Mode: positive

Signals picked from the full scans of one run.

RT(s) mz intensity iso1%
1063 645.602 6.3e1 -
1063 573.520 4.8e1 -
1063 385.299 3.1e1 -
1063 741.683 3.0e1 -
1063 327.250 1.3e1 -
1064 560.517 5.8e1 -
1064 600.541 5.6e1 -
1064 671.624 5.0e1 -
1064 545.480 3.9e1 -
1064 531.471 2.9e1 -
1064 514.536 2.3e1 -
1064 601.539 6.4e1 -
1064 628.573 6.3e1 -
1064 523.489 4.6e1 -
1064 512.519 4.2e1 -
1065 338.340 6.1e1 31
1065 615.553 5.9e1 -
1065 724.689 5.5e1 -
1065 685.622 5.4e1 -
1065 535.501 4.9e1 -
1065 697.641 4.3e1 -
1065 750.714 3.3e1 -
1065 517.440 3.3e1 -
1065 489.343 2.9e1 -
1065 530.462 2.7e1 -
1065 406.336 2.7e1 -
1065 642.599 6.1e1 -
1065 657.604 5.9e1 -
1065 524.513 5.7e1 -
1065 668.641 5.7e1 -
1065 549.517 5.6e1 -
1065 559.491 5.3e1 -
1065 703.667 5.1e1 -
1065 687.646 4.9e1 -
1065 701.657 4.6e1 -
1065 585.508 4.5e1 -
1065 722.718 4.4e1 -
1065 496.480 3.7e1 -
1065 532.483 3.2e1 -
1065 736.709 3.2e1 -
1065 497.484 2.2e1 -
1065 336.311 1.8e1 -
1066 682.643 6.3e1 -
1066 526.526 6.2e1 -
1066 573.503 6.1e1 -
1066 537.510 5.6e1 -
1066 586.525 4.9e1 -
1066 655.593 4.7e1 -
1066 531.450 4.5e1 -
1066 520.483 4.2e1 -
1066 546.501 4.0e1 -
1066 542.561 2.7e1 -
1066 499.397 2.2e1 -
1066 459.340 1.7e1 -
1067 553.550 6.2e1 -
1067 665.665 5.9e1 -
1067 672.638 5.8e1 -
1067 521.481 4.6e1 -
1067 496.490 4.5e1 -
1067 558.496 3.8e1 -
1067 508.485 3.7e1 -
1067 490.426 2.2e1 -
1067 102.091 1.9e1 -
1067 484.381 2.4e1 -
1068 575.522 6.1e1 -
1068 671.615 5.1e1 -
1069 482.826 4.4e1 -
1069 486.815 6.0e1 -
1070 169.976 6.3e1 -
1070 158.005 4.7e1 -
1070 124.959 3.4e1 -
1070 160.965 2.8e1 -
1070 460.736 2.5e1 -
1070 130.010 1.7e1 -
1071 112.961 6.2e1 -
1071 259.886 5.8e1 -
1071 372.809 2.5e1 -
1071 456.750 1.9e1 -
1071 117.934 1.8e1 -
1072 159.969 3.7e1 -
1072 313.818 5.6e1 -
1072 370.831 4.1e1 -
1072 199.990 2.6e1 -
1072 163.993 2.3e1 -
1072 292.874 9.1e0 -
1073 354.833 3.9e1 -
1073 396.745 4.4e1 -
1073 174.952 4.0e1 -
1073 497.690 1.2e1 -
1074 214.895 2.8e1 -
1074 212.877 2.0e1 -
1074 528.690 8.1e0 -
1074 171.993 6.1e1 -
1074 133.928 3.8e1 -
1074 129.954 2.6e1 -
1074 434.724 2.4e1 -
1074 201.978 2.3e1 -
1074 379.787 1.5e1 -
1075 476.741 1.0e1 -
1075 117.939 3.1e1 -
1075 176.971 2.3e1 -
1076 153.985 3.0e1 -
1076 152.999 3.0e1 -
1076 421.801 2.3e1 -
1076 187.963 2.2e1 -
1076 294.862 2.2e1 -
1076 537.714 1.1e1 -
1076 145.935 5.4e1 -
1076 201.008 4.1e1 -
1077 156.969 5.6e1 -
1077 213.888 3.4e1 -
1077 163.988 2.2e1 -
1077 130.011 1.5e1 -
1077 126.963 3.9e1 -
1077 183.981 2.6e1 -
1077 131.969 2.3e1 -
1077 146.978 2.2e1 -
1077 127.455 1.9e1 -
1077 153.950 1.9e1 -
1077 109.023 1.8e1 -
1077 455.794 7.6e0 -
1078 115.971 4.1e1 -
1078 144.986 3.0e1 -
1078 714.570 8.1e0 -
1078 110.520 3.8e1 -
1078 117.936 3.3e1 -
1078 271.888 2.2e1 -
1078 404.804 2.0e1 -
1079 304.894 4.2e1 -
1079 597.654 1.4e1 -
1079 199.993 2.2e1 -
1079 111.520 1.8e1 -
1079 208.416 1.3e1 -
1079 467.797 7.1e0 -
1080 169.975 6.4e1 -
1080 185.915 1.5e1 -
1080 525.705 2.0e1 -
1080 375.804 1.7e1 -
1080 479.724 1.4e1 -
1080 165.982 1.2e1 -
1081 176.973 1.9e1 -
1081 206.433 1.5e1 -
1081 453.783 6.4e1 -
1081 263.865 3.7e1 -
1081 260.869 3.0e1 -
1081 238.371 2.0e1 -
1081 454.792 1.3e1 -
1082 305.899 1.7e1 -
1082 435.726 1.2e1 -
1082 302.886 8.7e0 -
1082 288.897 2.0e1 -
1083 217.864 2.1e1 -
1083 481.721 1.4e1 -
1083 425.779 9.1e0 -
1083 512.819 3.3e1 -
1083 244.868 2.7e1 -
1084 285.891 2.3e1 -
1084 139.000 2.0e1 -
1084 165.985 1.2e1 -
1084 148.469 1.3e1 -
1085 406.796 1.9e1 -
1085 103.963 9.1e0 -
1085 133.936 7.1e0 -
1085 185.918 1.1e1 -
1085 160.967 9.1e0 -
1086 156.969 3.6e1 -
1086 318.794 3.3e1 -
1086 117.964 1.5e1 -
1086 478.712 1.0e1 -
1087 509.722 2.7e1 -
1087 288.892 2.4e1 -
1087 263.869 4.6e1 -
1087 256.895 2.5e1 -
1087 148.975 1.1e1 -
1088 361.788 1.2e1 -
1088 304.893 3.6e1 -
1088 169.984 1.7e1 -
1089 143.962 4.2e1 -
1089 126.965 2.1e1 -
1090 115.967 4.5e1 -
1090 305.898 2.3e1 -
1090 131.930 1.2e1 -
1090 146.968 7.1e0 -
1090 247.865 2.0e1 -
1090 245.866 1.2e1 -
1090 101.967 7.1e0 -
1091 420.792 1.3e1 -
1091 134.477 7.5e0 -
1091 112.959 3.3e1 -
1091 100.014 8.1e0 -
1092 285.898 1.9e1 -
1092 131.974 1.7e1 -
1092 479.718 7.1e0 -
1093 143.959 4.9e1 -
1093 241.884 3.0e1 -
1093 361.793 1.2e1 -
1093 110.516 1.1e1 -
1094 263.865 4.1e1 30
1094 110.525 1.0e1 -
1094 100.010 8.1e0 -
1094 108.960 9.1e0 -
1095 408.787 4.8e1 -
1095 124.959 1.1e1 -
1096 135.947 9.1e0 -
1096 176.980 7.1e0 -
1096 247.864 1.2e1 -
1096 125.965 1.1e1 -
1097 163.942 9.1e0 -
1097 138.977 9.1e0 -
1097 147.969 7.6e0 -
1098 135.949 1.5e1 -
1099 217.861 1.6e1 -
1099 131.932 1.0e1 -
1099 125.960 9.1e0 -
1099 129.950 7.6e0 -
1099 291.856 1.1e1 -
1100 111.974 4.0e1 -
1100 107.959 8.9e0 -
1101 159.968 6.2e1 -
1102 100.511 1.2e1 -
1103 159.970 4.8e1 -
1103 112.959 2.5e1 -
1103 101.965 1.1e1 -
1104 135.945 1.9e1 -
1104 140.998 1.1e1 -
1104 275.889 1.7e1 -
1104 304.895 1.6e1 -
1104 110.017 1.2e1 -
1105 142.966 4.4e1 -
1105 108.963 1.1e1 -
1106 453.784 1.9e1 -
1106 145.932 4.5e1 -
1107 363.787 2.7e1 -
1107 156.967 1.2e1 -
1107 100.507 9.0e0 -
1107 131.967 7.4e0 -
1108 107.952 2.0e1 -
1108 146.935 1.6e1 -
1108 140.992 1.5e1 -
1110 241.887 1.6e1 -
1110 480.723 9.1e0 -
1110 111.971 2.0e1 -
1111 137.966 9.1e0 -
1111 108.971 7.3e0 -
1111 258.882 4.3e1 -
1111 135.943 2.7e1 -
1112 142.963 4.3e1 -
1112 143.961 4.7e1 16
1112 163.943 1.6e1 -
1112 115.976 1.1e1 -
1113 125.968 9.1e0 -
1113 159.966 3.4e1 -
1114 263.867 2.7e1 -
1114 131.978 1.0e1 -
1115 156.969 1.1e1 -
1116 146.940 2.3e1 -
1116 139.019 9.1e0 -
1116 117.938 4.4e1 -
1116 193.927 1.1e1 -
1117 281.054 9.1e0 -
1118 143.961 4.3e1 -
1118 159.970 3.1e1 -
1118 142.966 3.1e1 -
1118 154.974 1.7e1 -
1118 408.789 2.1e1 -
1118 156.967 9.9e0 -
1118 101.939 7.1e0 -
1119 258.886 3.9e1 -
1119 101.962 7.1e0 -
1120 135.947 3.7e1 -
1120 146.938 2.6e1 -
1121 102.090 1.3e1 -
1121 111.027 7.1e0 -
1123 116.950 1.0e1 -
1124 111.973 1.1e1 -
1124 144.960 7.1e0 -
1124 100.934 2.9e1 -
1127 156.965 8.1e0 -
1127 128.953 4.8e1 -
1127 258.886 3.9e1 -
1127 186.957 3.2e1 -
1127 155.005 1.0e1 -
1128 246.862 2.1e1 -
1128 235.868 1.1e1 -
1130 130.964 3.2e1 -
1132 140.989 7.1e0 -
1133 100.931 2.2e1 -
1133 102.090 1.3e1 -
1134 145.934 5.1e1 -
1134 130.970 3.1e1 -
1134 114.967 1.4e1 -
1134 142.962 2.1e1 -
1134 159.967 1.5e1 -
1134 235.876 1.1e1 -
1135 155.005 1.0e1 -
1136 303.884 1.2e1 -
1137 130.966 3.4e1 -
1138 142.966 2.6e1 -
1138 154.999 8.3e0 -
1139 143.959 3.4e1 -
1139 258.881 1.5e1 -
1139 163.945 1.7e1 -
1140 114.964 9.1e0 -
1141 246.861 2.2e1 -
1141 408.804 1.6e1 -
1141 154.969 8.1e0 -
1142 146.939 2.3e1 -
1143 102.093 8.1e0 -
1143 139.024 7.1e0 -
1143 145.931 4.3e1 -
1143 142.965 2.0e1 -
1144 107.953 2.4e1 -
1145 156.967 1.2e1 -
1146 145.934 4.8e1 -
1149 102.096 1.4e1 -
1149 246.866 1.8e1 -
1150 258.885 1.8e1 -
1150 408.794 1.7e1 -
1150 102.091 1.1e1 -
1151 163.940 2.0e1 -
1151 139.962 2.1e1 -
1151 116.952 1.1e1 -
1152 142.961 2.1e1 -
1152 139.022 1.1e1 -
1153 130.967 2.6e1 -
1153 140.997 8.1e0 -
1153 143.957 3.6e1 -
1155 146.943 2.1e1 -
1157 128.950 3.4e1 -
1157 146.939 2.3e1 -
1158 111.028 7.8e0 -
1160 111.971 7.1e0 -
1160 145.932 4.8e1 -
1160 114.971 1.4e1 -
1161 146.938 2.4e1 -
1162 195.913 8.1e0 -
1163 163.941 1.3e1 -
1164 246.866 8.1e0 -
1165 100.931 1.4e1 -
1166 139.965 1.8e1 -
